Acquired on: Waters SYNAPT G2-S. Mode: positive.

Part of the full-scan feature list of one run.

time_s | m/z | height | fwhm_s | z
474 | 199.178 | 3.7e2 | 43 | -
474 | 109.969 | 2.8e2 | 64 | -
474 | 311.218 | 2.6e2 | 36 | -
474 | 221.160 | 2.1e2 | 39 | -
474 | 138.970 | 1.8e2 | 39 | -
478 | 304.298 | 1.8e3 | 12 | -
478 | 249.182 | 1.8e3 | 16 | -
478 | 272.294 | 1.5e3 | 13 | -
478 | 117.959 | 1.4e3 | 96 | -
478 | 143.958 | 8.6e2 | 39 | -
478 | 102.954 | 8.2e2 | 88 | -
478 | 256.298 | 5.6e2 | 23 | -
478 | 116.974 | 5.1e2 | 28 | -
478 | 305.208 | 4.9e2 | 28 | -
478 | 257.135 | 4.9e2 | 64 | -
478 | 365.229 | 3.5e2 | 23 | -
478 | 337.197 | 2.9e2 | 16 | -
478 | 195.086 | 2.6e2 | 75 | -
478 | 307.223 | 2.5e2 | 33 | -
478 | 333.201 | 2.3e2 | 36 | -
478 | 135.117 | 1.9e2 | 44 | -
482 | 255.209 | 1.0e3 | 23 | -
482 | 237.145 | 6.2e2 | 28 | -
482 | 186.184 | 5.4e2 | 28 | -
482 | 146.980 | 2.7e2 | 36 | -
482 | 283.225 | 1.8e2 | 28 | -
486 | 259.166 | 1.3e3 | 24 | -
486 | 351.213 | 9.1e2 | 24 | -
486 | 145.981 | 2.3e2 | 28 | -
486 | 292.224 | 2.2e2 | 28 | -
486 | 301.159 | 1.9e2 | 43 | -
489 | 286.309 | 1.7e3 | 24 | -
489 | 140.994 | 7.6e2 | 24 | -
489 | 101.957 | 5.3e2 | 40 | -
489 | 308.202 | 2.6e2 | 28 | -
489 | 301.138 | 2.3e2 | 44 | -
489 | 247.164 | 2.3e2 | 51 | -
489 | 285.129 | 1.9e2 | 56 | -
489 | 216.886 | 1.6e2 | 28 | -
494 | 385.175 | 1.7e3 | 39 | 1
494 | 100.510 | 1.0e3 | 104 | -
494 | 466.295 | 3.5e2 | 43 | -
494 | 325.198 | 2.9e2 | 33 | -
494 | 401.145 | 2.8e2 | 48 | -
497 | 436.341 | 1.1e3 | 24 | -
497 | 271.187 | 5.6e2 | 20 | -
497 | 321.200 | 5.4e2 | 20 | -
497 | 479.183 | 5.4e2 | 28 | -
497 | 143.980 | 5.1e2 | 105 | -
497 | 226.159 | 3.3e2 | 35 | -
497 | 261.182 | 2.4e2 | 31 | -
497 | 228.231 | 1.9e2 | 23 | -
502 | 320.254 | 5.9e2 | 16 | -
502 | 144.982 | 4.6e2 | 24 | -
502 | 133.974 | 4.2e2 | 76 | -
502 | 233.076 | 2.1e2 | 36 | -
502 | 158.095 | 2.0e2 | 67 | -
502 | 125.964 | 2.0e2 | 52 | -
505 | 194.117 | 7.4e2 | 56 | -
505 | 243.120 | 4.8e2 | 52 | -
505 | 125.070 | 4.1e2 | 28 | -
505 | 142.986 | 4.0e2 | 56 | -
505 | 123.091 | 3.3e2 | 24 | -
505 | 331.206 | 2.4e2 | 31 | -
505 | 135.970 | 2.4e2 | 56 | -
505 | 315.175 | 2.3e2 | 39 | -
510 | 263.197 | 1.6e3 | 15 | -
510 | 182.961 | 4.1e2 | 63 | -
510 | 401.150 | 3.9e2 | 28 | -
510 | 217.884 | 3.5e2 | 73 | -
510 | 140.961 | 2.7e2 | 72 | -
510 | 166.097 | 2.6e2 | 20 | -
514 | 282.220 | 4.4e2 | 48 | -
517 | 101.964 | 4.6e2 | 88 | -
522 | 269.207 | 1.6e3 | 33 | -
522 | 614.352 | 1.5e3 | 32 | -
522 | 215.888 | 7.3e2 | 79 | -
525 | 544.321 | 1.7e3 | 17 | -
525 | 478.276 | 1.3e3 | 20 | -
525 | 177.112 | 6.3e2 | 17 | -
530 | 126.960 | 1.2e3 | 104 | -
530 | 165.990 | 1.0e3 | 88 | -
530 | 133.086 | 5.7e2 | 24 | -
534 | 167.986 | 5.4e2 | 37 | -
534 | 319.224 | 4.1e2 | 52 | -
542 | 133.063 | 1.3e3 | 120 | -
542 | 580.348 | 8.2e2 | 33 | -
542 | 363.246 | 7.9e2 | 24 | -
542 | 174.088 | 3.6e2 | 15 | -
545 | 363.249 | 1.1e3 | 20 | -
545 | 619.432 | 8.8e2 | 17 | -
545 | 401.147 | 6.6e2 | 15 | -
545 | 367.243 | 4.3e2 | 20 | -
550 | 243.883 | 9.8e2 | 96 | -
550 | 242.247 | 8.6e2 | 25 | -
550 | 492.295 | 7.0e2 | 25 | -
550 | 354.285 | 3.0e2 | 17 | -
554 | 305.243 | 1.2e3 | 21 | -
554 | 399.211 | 8.4e2 | 17 | -
554 | 307.224 | 8.1e2 | 21 | -
